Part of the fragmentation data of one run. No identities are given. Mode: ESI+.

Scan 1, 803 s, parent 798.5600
[
135.100   41
136.111   999
137.116   161
146.977   32
150.127   44
174.084   43
184.072   183
200.949   26
226.954   39
420.851   28
]

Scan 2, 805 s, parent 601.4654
[
150.124   145
216.920   36
254.065   41
268.155   40
300.230   38
368.111   34
599.395   43
599.461   45
599.517   54
601.462   999
]

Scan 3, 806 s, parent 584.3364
[
150.127   194
156.138   236
172.119   103
268.081   130
395.216   195
396.220   96
458.177   94
581.464   96
582.402   219
584.330   999
]

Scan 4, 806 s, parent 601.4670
[
135.001   73
135.080   69
150.130   105
153.051   70
194.008   70
262.954   70
329.241   69
599.465   138
599.621   79
601.461   999
]

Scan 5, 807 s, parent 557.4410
[
150.126   105
173.077   55
226.957   58
334.311   65
515.420   55
554.563   59
555.407   130
555.469   65
555.565   69
557.435   999
]

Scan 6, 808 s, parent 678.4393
[
150.126   506
200.955   235
217.104   216
463.295   591
464.305   134
489.313   534
490.314   219
495.259   292
676.643   159
678.436   999
]

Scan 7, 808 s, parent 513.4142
[
118.001   26
155.148   36
226.952   24
256.261   42
257.270   26
283.264   41
475.342   24
510.318   36
511.501   46
513.409   999
]

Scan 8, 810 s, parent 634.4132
[
150.127   197
419.274   508
430.910   161
445.291   508
597.474   114
631.436   122
631.473   158
631.594   115
632.597   251
634.408   999
]

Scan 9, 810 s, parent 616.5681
[
116.051   73
150.126   199
234.186   81
310.311   138
338.158   72
344.186   88
348.215   72
499.356   77
614.477   75
616.560   999
]

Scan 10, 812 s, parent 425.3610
[
133.990   76
134.999   73
173.074   97
196.170   76
218.923   82
378.315   92
383.340   101
405.363   82
423.318   70
425.355   999
]

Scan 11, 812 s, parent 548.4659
[
150.128   346
151.134   185
189.165   220
214.987   220
483.452   207
518.336   232
545.445   189
546.408   245
546.486   694
548.461   999
]

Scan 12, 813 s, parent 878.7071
[
146.984   60
217.104   999
218.105   208
257.234   60
441.293   175
462.347   90
467.539   57
835.674   61
876.743   57
878.698   677
]

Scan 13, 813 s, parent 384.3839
[
135.001   90
181.182   113
184.071   122
227.111   111
230.096   128
323.316   94
366.370   213
367.366   135
382.323   173
384.379   999
]

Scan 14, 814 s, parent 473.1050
[
116.054   242
135.000   56
172.115   380
173.121   85
200.951   74
270.977   98
286.034   61
471.105   999
471.330   73
473.099   981
]

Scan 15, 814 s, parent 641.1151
[
150.125   999
215.143   778
247.827   720
267.174   766
273.180   636
286.853   743
344.901   659
380.243   987
409.263   772
438.287   645
]

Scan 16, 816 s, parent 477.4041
[
135.001   36
256.262   47
270.981   22
282.277   39
439.136   42
466.331   25
475.106   37
475.321   83
475.387   55
477.400   999
]

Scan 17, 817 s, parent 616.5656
[
136.113   75
150.127   107
175.081   46
310.309   48
323.256   49
573.492   44
613.454   44
613.524   56
614.541   80
616.561   999
]

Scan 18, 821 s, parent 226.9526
[
109.100   952
110.104   768
111.119   999
126.127   952
149.069   968
167.138   968
181.101   891
184.094   907
184.978   753
203.024   768
]

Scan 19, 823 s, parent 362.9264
[
135.077   162
142.029   198
150.125   126
158.964   366
175.033   116
226.948   677
244.095   142
284.294   999
285.295   152
361.183   116
]

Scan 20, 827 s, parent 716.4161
[
145.098   138
150.126   539
164.143   123
212.101   122
392.322   127
415.239   152
478.312   129
713.625   146
714.680   140
716.409   999
]

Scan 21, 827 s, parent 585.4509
[
150.127   325
158.966   144
176.069   138
189.136   151
582.590   140
583.433   312
583.478   394
583.484   342
583.589   189
585.446   999
]

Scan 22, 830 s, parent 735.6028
[
150.126   506
173.074   227
591.562   306
592.567   202
592.581   303
731.657   236
732.574   374
733.578   306
733.691   273
735.599   999
]

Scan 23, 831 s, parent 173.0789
[
103.953   42
107.070   42
130.061   75
135.106   63
145.081   69
159.094   76
160.102   51
173.076   999
]

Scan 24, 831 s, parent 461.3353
[
150.038   123
167.993   172
177.047   777
195.058   999
311.291   175
394.228   73
419.333   102
443.314   94
459.325   65
459.411   112
]

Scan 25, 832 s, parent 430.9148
[
135.003   87
150.125   118
158.964   252
185.891   87
226.949   999
244.201   118
384.330   96
390.357   123
413.383   92
429.316   144
]

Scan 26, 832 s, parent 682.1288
[
150.127   999
218.926   165
616.560   534
617.556   353
679.517   165
679.556   193
679.601   200
680.440   179
680.540   279
680.611   174
]

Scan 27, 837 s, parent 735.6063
[
150.126   414
172.112   138
173.078   216
183.115   114
275.167   124
333.187   114
592.555   121
732.533   264
733.577   233
735.599   999
]

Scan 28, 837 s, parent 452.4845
[
163.146   123
216.931   125
228.226   184
237.060   120
242.245   129
256.270   129
316.010   120
407.328   120
450.417   137
452.478   999
]

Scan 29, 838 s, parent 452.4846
[
136.120   96
228.227   148
256.275   137
284.176   77
296.290   89
338.241   84
368.993   81
413.253   80
450.745   80
452.478   999
]

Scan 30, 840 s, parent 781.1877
[
117.056   134
135.105   158
150.127   999
341.212   134
357.203   176
646.538   154
736.590   134
779.211   151
779.549   194
781.183   443
]

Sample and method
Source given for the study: mixed oral bacterial isolates
Acquired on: maXis
Material: biofilm extract
Title: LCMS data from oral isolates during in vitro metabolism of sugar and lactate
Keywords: oral bacteria
MassIVE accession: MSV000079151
